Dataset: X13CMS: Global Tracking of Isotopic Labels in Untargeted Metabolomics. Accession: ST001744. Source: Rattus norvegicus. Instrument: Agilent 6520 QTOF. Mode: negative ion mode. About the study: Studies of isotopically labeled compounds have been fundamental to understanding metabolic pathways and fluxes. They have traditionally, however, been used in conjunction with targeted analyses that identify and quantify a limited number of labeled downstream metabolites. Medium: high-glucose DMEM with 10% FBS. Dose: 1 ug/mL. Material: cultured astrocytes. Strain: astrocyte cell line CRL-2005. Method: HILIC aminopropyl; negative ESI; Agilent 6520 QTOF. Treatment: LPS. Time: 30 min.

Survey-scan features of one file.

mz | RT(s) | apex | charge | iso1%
87.044 | 47 | 1.1e4 | - | -
697.284 | 89 | 1.6e6 | 1 | 40
695.304 | 89 | 1.6e5 | 1 | 39
731.271 | 89 | 1.3e5 | 1 | 42
447.129 | 89 | 5.6e4 | 1 | 24
671.260 | 89 | 2.5e4 | 1 | 38
681.288 | 89 | 2.3e4 | 1 | 45
653.293 | 89 | 1.4e4 | 1 | 41
714.404 | 90 | 1.4e5 | 1 | 48
734.385 | 90 | 7.2e4 | 1 | 48
699.406 | 90 | 6.7e4 | 1 | 26
750.380 | 90 | 6.0e4 | 1 | 48
761.405 | 90 | 2.6e4 | - | -
712.389 | 90 | 1.4e4 | 1 | 50
730.399 | 91 | 1.5e5 | 1 | 52
746.394 | 91 | 9.9e4 | 1 | 47
524.271 | 91 | 3.7e4 | 1 | 33
762.396 | 91 | 2.8e4 | 1 | 41
777.400 | 91 | 2.2e4 | 1 | 77
758.428 | 91 | 1.8e4 | 1 | 51
744.406 | 91 | 1.8e4 | 1 | 54
728.386 | 91 | 1.4e4 | 1 | 51
828.396 | 91 | 1.3e4 | 1 | 59
812.399 | 91 | 1.3e4 | 1 | 49
790.420 | 91 | 1.3e4 | 1 | 62
861.377 | 91 | 1.1e4 | 1 | 46
540.265 | 92 | 5.1e4 | 1 | 35
766.375 | 92 | 4.6e4 | 1 | 47
782.370 | 92 | 3.0e4 | 1 | 46
793.395 | 92 | 1.8e4 | 1 | 72
844.390 | 92 | 1.7e4 | 1 | 48
860.387 | 92 | 1.3e4 | - | -
809.390 | 92 | 1.2e4 | 1 | 59
336.323 | 93 | 9.0e4 | 1 | 23
157.121 | 94 | 1.4e5 | 1 | 10
242.174 | 94 | 1.0e5 | 1 | 15
384.308 | 94 | 2.1e4 | 1 | 29
205.158 | 96 | 2.9e5 | 1 | 16
993.588 | 96 | 4.6e4 | 1 | 63
329.044 | 96 | 2.5e4 | - | -
311.291 | 96 | 1.8e4 | - | -
283.262 | 97 | 4.4e6 | 1 | 21
417.318 | 97 | 1.6e6 | 1 | 27
715.601 | 97 | 5.4e5 | 1 | 45
403.302 | 97 | 2.5e5 | 1 | 28
343.167 | 97 | 1.1e5 | 1 | 26
613.533 | 97 | 4.5e4 | 1 | 42
61.989 | 97 | 3.4e4 | - | -
377.302 | 97 | 2.6e4 | 1 | 26
641.565 | 97 | 2.3e4 | 1 | 47
350.301 | 97 | 1.2e4 | - | -
393.273 | 98 | 4.1e5 | 1 | 22
44.999 | 98 | 7.7e4 | - | -
339.229 | 98 | 6.0e4 | 1 | 25
34.970 | 98 | 2.2e4 | - | -
269.245 | 98 | 1.9e4 | - | -
219.173 | 98 | 1.7e4 | - | -
45.995 | 98 | 1.3e4 | - | -
415.301 | 98 | 1.1e4 | - | -
255.231 | 98 | 1.3e6 | 1 | 17
389.287 | 98 | 4.2e5 | 1 | 22
687.570 | 98 | 1.4e5 | 1 | 44
375.272 | 98 | 5.4e4 | 1 | 29
352.317 | 98 | 2.5e4 | 1 | 29
659.538 | 98 | 2.3e4 | 1 | 44
367.240 | 98 | 1.7e4 | - | -
60.017 | 98 | 1.3e4 | - | -
177.126 | 98 | 1.2e4 | - | -
365.242 | 99 | 4.5e4 | - | -
197.095 | 99 | 4.4e4 | 1 | 16
371.276 | 99 | 2.8e4 | - | -
297.242 | 99 | 2.6e4 | - | -
368.312 | 99 | 1.4e4 | - | -
239.058 | 99 | 1.4e4 | - | -
401.322 | 100 | 4.7e4 | 1 | 29
247.043 | 100 | 2.5e4 | 1 | 16
437.293 | 100 | 2.2e4 | - | -
461.338 | 100 | 1.2e4 | - | -
149.094 | 101 | 5.3e4 | 1 | 12
279.121 | 102 | 4.3e5 | 1 | 16
413.193 | 102 | 4.2e5 | 1 | 27
827.392 | 102 | 3.0e5 | 1 | 53
473.211 | 102 | 2.5e5 | 1 | 27
771.497 | 102 | 2.3e5 | 1 | 49
145.049 | 102 | 9.0e4 | 1 | 7
1049.483 | 102 | 6.4e4 | 1 | 62
743.466 | 102 | 4.7e4 | 1 | 53
449.169 | 102 | 3.9e4 | 1 | 27
85.029 | 102 | 3.1e4 | - | -
459.198 | 102 | 3.0e4 | 1 | 33
373.291 | 102 | 2.8e4 | 1 | 29
431.327 | 102 | 2.2e4 | 1 | 32
219.100 | 102 | 2.0e4 | - | -
133.064 | 102 | 2.0e4 | - | -
299.256 | 102 | 1.7e4 | 1 | 19
433.313 | 102 | 1.4e4 | 1 | 29
115.039 | 103 | 3.3e4 | - | -
60.993 | 103 | 2.8e4 | - | -
97.027 | 103 | 1.7e4 | - | -
128.070 | 103 | 1.6e4 | - | -
457.183 | 103 | 1.4e4 | 1 | 35
288.064 | 103 | 1.2e4 | - | -
162.054 | 104 | 2.3e4 | - | -
385.175 | 105 | 1.1e5 | 1 | 22
445.194 | 105 | 3.2e4 | 1 | 25
355.164 | 105 | 3.1e4 | 1 | 19
421.152 | 105 | 2.5e4 | 1 | 20
429.188 | 106 | 7.9e4 | 1 | 29
149.060 | 106 | 5.0e4 | 1 | 11
165.039 | 108 | 1.7e4 | - | -
173.023 | 109 | 1.1e5 | 1 | 9
233.044 | 109 | 1.1e5 | - | -
285.096 | 109 | 1.7e4 | - | -
219.029 | 109 | 1.3e4 | - | -
868.563 | 111 | 1.8e4 | 1 | 49
866.551 | 111 | 1.2e4 | 1 | 52
146.023 | 112 | 2.0e5 | 1 | 9
842.550 | 112 | 1.6e4 | 1 | 50
870.577 | 112 | 1.5e4 | 1 | 50
846.577 | 112 | 4.3e4 | 1 | 48
844.572 | 112 | 1.8e4 | 1 | 49
209.115 | 112 | 1.5e4 | 1 | 14
285.044 | 112 | 1.2e4 | - | -
251.126 | 113 | 3.2e4 | 1 | 16
214.178 | 113 | 1.4e4 | - | -
818.551 | 114 | 5.1e4 | 1 | 50
97.038 | 115 | 1.7e4 | - | -
790.533 | 116 | 2.0e4 | 1 | 51
145.121 | 116 | 1.8e4 | - | -
191.127 | 116 | 1.4e4 | - | -
792.531 | 117 | 8.0e4 | 1 | 47
820.561 | 117 | 7.0e4 | 1 | 48
764.503 | 117 | 1.1e4 | - | -
178.085 | 118 | 9.4e4 | - | -
149.000 | 119 | 3.2e4 | - | -
417.152 | 119 | 2.1e4 | - | -
190.143 | 119 | 1.4e4 | - | -
584.350 | 120 | 3.3e5 | 1 | 30
582.340 | 120 | 1.7e5 | 1 | 31
91.022 | 120 | 6.4e4 | - | -
604.320 | 120 | 5.2e4 | 1 | 36
133.085 | 120 | 2.8e4 | - | -
628.321 | 120 | 2.4e4 | 1 | 32
570.337 | 120 | 2.3e4 | 1 | 34
606.332 | 120 | 2.1e4 | 1 | 30
437.263 | 120 | 2.0e4 | 1 | 26
1017.676 | 120 | 2.0e4 | 1 | 59
233.152 | 120 | 2.0e4 | - | -
630.335 | 120 | 2.0e4 | 1 | 40
103.075 | 120 | 1.9e4 | - | -
75.045 | 120 | 1.8e4 | - | -
341.277 | 120 | 1.7e4 | - | -
568.344 | 120 | 1.6e4 | - | -
435.249 | 120 | 1.5e4 | 1 | 33
989.646 | 120 | 1.4e4 | - | -
1015.661 | 120 | 1.2e4 | - | -
312.288 | 120 | 1.1e4 | - | -
556.320 | 121 | 4.6e5 | 1 | 27
297.131 | 121 | 2.5e5 | 1 | 17
554.324 | 121 | 7.1e4 | 1 | 31
590.307 | 121 | 3.3e4 | 1 | 36
580.333 | 121 | 3.2e4 | 1 | 32
409.231 | 121 | 3.0e4 | 1 | 25
357.151 | 121 | 2.1e4 | - | -
618.337 | 121 | 2.0e4 | 1 | 42
542.324 | 121 | 1.7e4 | 1 | 32
766.527 | 121 | 1.5e4 | - | -
764.520 | 121 | 1.5e4 | - | -
528.290 | 121 | 1.5e4 | - | -
746.498 | 121 | 1.4e4 | - | -
722.502 | 121 | 1.1e4 | - | -
338.241 | 122 | 1.2e5 | 1 | 23
225.158 | 122 | 8.4e4 | - | -
374.217 | 122 | 3.7e4 | - | -
226.165 | 122 | 1.5e4 | - | -
376.216 | 122 | 1.3e4 | 1 | 29
451.324 | 123 | 8.4e4 | 1 | 28
487.300 | 123 | 3.1e4 | 1 | 29
513.323 | 123 | 3.1e4 | - | -
514.320 | 123 | 3.1e4 | 1 | 26
564.406 | 125 | 2.2e4 | 1 | 37
413.193 | 126 | 1.4e4 | 1 | 30
401.237 | 128 | 2.1e4 | 1 | 24
73.029 | 129 | 1.8e4 | - | -
172.956 | 131 | 1.5e5 | - | -
554.302 | 131 | 1.4e4 | 1 | 32
285.044 | 132 | 1.4e4 | 1 | 21
388.151 | 133 | 5.4e4 | 1 | 26
552.268 | 134 | 1.1e4 | 1 | 34
121.039 | 137 | 2.8e5 | 1 | 7
41.999 | 138 | 1.8e4 | - | -
133.085 | 139 | 1.7e4 | - | -
528.270 | 139 | 1.4e4 | 1 | 34
247.050 | 145 | 1.3e4 | - | -
351.217 | 147 | 1.5e4 | 1 | 27
473.274 | 148 | 1.5e4 | 1 | 33
134.046 | 149 | 2.4e4 | - | -
568.353 | 149 | 1.2e4 | 1 | 33
403.302 | 150 | 9.5e4 | 1 | 26
44.999 | 151 | 2.0e5 | 1 | 2
